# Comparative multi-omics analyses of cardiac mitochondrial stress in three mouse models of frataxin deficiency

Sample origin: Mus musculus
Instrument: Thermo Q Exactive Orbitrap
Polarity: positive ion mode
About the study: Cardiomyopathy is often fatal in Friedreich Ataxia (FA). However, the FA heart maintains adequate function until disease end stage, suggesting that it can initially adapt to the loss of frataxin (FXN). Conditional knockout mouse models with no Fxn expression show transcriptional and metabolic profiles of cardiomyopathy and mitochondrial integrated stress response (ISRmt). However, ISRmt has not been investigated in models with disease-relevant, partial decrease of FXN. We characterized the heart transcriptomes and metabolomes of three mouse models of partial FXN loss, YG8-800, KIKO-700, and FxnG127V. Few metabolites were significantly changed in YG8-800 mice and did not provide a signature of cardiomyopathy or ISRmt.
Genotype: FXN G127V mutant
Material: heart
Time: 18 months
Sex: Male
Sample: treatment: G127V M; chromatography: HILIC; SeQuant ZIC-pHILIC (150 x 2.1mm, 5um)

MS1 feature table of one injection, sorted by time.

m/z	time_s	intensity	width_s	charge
177.087	573	2.7e4	8	-
144.928	573	2.3e4	22	-
99.055	574	7.3e4	45	-
103.087	574	7.1e4	49	-
206.102	574	6.5e4	12	-
209.052	574	3.1e4	27	-
224.980	574	2.4e4	18	-
183.044	576	1.8e5	13	-
174.088	576	4.7e4	16	-
227.007	576	3.8e4	12	-
143.118	576	3.8e4	45	-
288.192	576	2.8e4	11	-
276.144	577	1.1e5	14	-
329.007	577	6.3e4	41	-
114.063	577	2.6e4	18	-
238.937	577	2.3e4	25	-
262.982	578	1.6e5	33	-
247.140	578	7.4e4	13	-
219.041	578	7.0e4	12	-
188.035	578	5.6e4	10	-
140.071	578	2.8e4	20	-
164.930	578	2.6e4	13	-
162.066	578	2.4e4	10	-
211.097	578	2.4e4	41	-
197.059	580	2.4e5	12	-
254.081	580	1.3e5	12	-
210.017	580	3.8e4	12	-
241.023	580	3.2e4	12	-
344.134	580	3.1e4	12	-
80.948	580	3.0e4	33	-
142.948	580	2.8e4	27	-
249.002	580	2.7e4	29	-
138.022	580	2.6e4	7	-
208.025	580	2.4e4	30	-
168.077	581	1.2e5	44	-
148.097	581	1.2e5	17	-
276.063	581	4.2e4	10	-
198.089	581	4.2e4	9	-
290.160	581	3.8e4	10	-
250.051	581	2.5e4	12	-
146.093	581	2.4e4	29	-
128.954	582	1.9e5	36	-
164.092	582	3.2e4	31	-
153.077	582	2.8e4	36	-
824.112	582	2.8e4	7	-
198.113	582	2.7e4	14	-
830.128	582	2.7e4	8	-
285.043	582	2.7e4	8	-
220.971	582	2.6e4	24	-
301.021	582	2.6e4	6	-
113.035	582	2.5e4	46	-
210.097	583	1.3e5	12	-
263.061	583	1.2e5	10	-
279.039	583	6.9e4	10	-
808.147	583	6.8e4	12	-
167.082	583	5.9e4	44	-
239.139	583	3.9e4	39	-
83.063	583	2.7e4	10	-
140.107	583	2.6e4	27	-
276.192	585	2.1e5	11	-
116.107	585	7.4e4	57	-
320.065	585	6.2e4	9	-
350.102	586	1.6e5	9	-
277.076	586	1.4e5	6	-
356.078	586	8.0e4	5	-
161.071	586	7.1e4	49	-
159.157	586	6.2e4	45	-
171.138	586	5.0e4	14	-
186.034	586	4.3e4	33	-
163.050	586	4.0e4	43	-
155.118	586	3.8e4	12	-
122.060	586	3.6e4	36	-
178.086	586	3.6e4	43	-
178.123	586	3.3e4	41	-
294.228	586	2.8e4	34	-
307.110	587	2.0e5	5	-
293.053	587	1.1e5	6	-
307.098	587	1.1e5	4	-
340.101	587	5.4e4	6	-
227.061	587	4.6e4	28	-
259.191	587	3.8e4	15	-
542.233	589	2.0e5	6	-
438.180	589	1.4e5	5	-
72.055	589	1.3e5	6	-
416.185	590	2.6e5	10	-
547.253	590	2.6e5	23	1
170.033	590	2.2e5	32	-
411.162	590	1.5e5	6	-
342.120	590	8.9e4	5	-
743.871	590	7.4e4	5	-
213.160	590	7.1e4	44	-
190.050	590	7.1e4	12	-
164.071	590	6.5e4	59	-
147.055	590	6.0e4	10	-
563.232	591	2.6e5	10	-
732.878	591	1.6e5	5	1
237.083	591	1.5e5	23	-
258.124	591	1.0e5	5	-
296.066	591	8.5e4	6	-
169.080	591	8.3e4	54	-
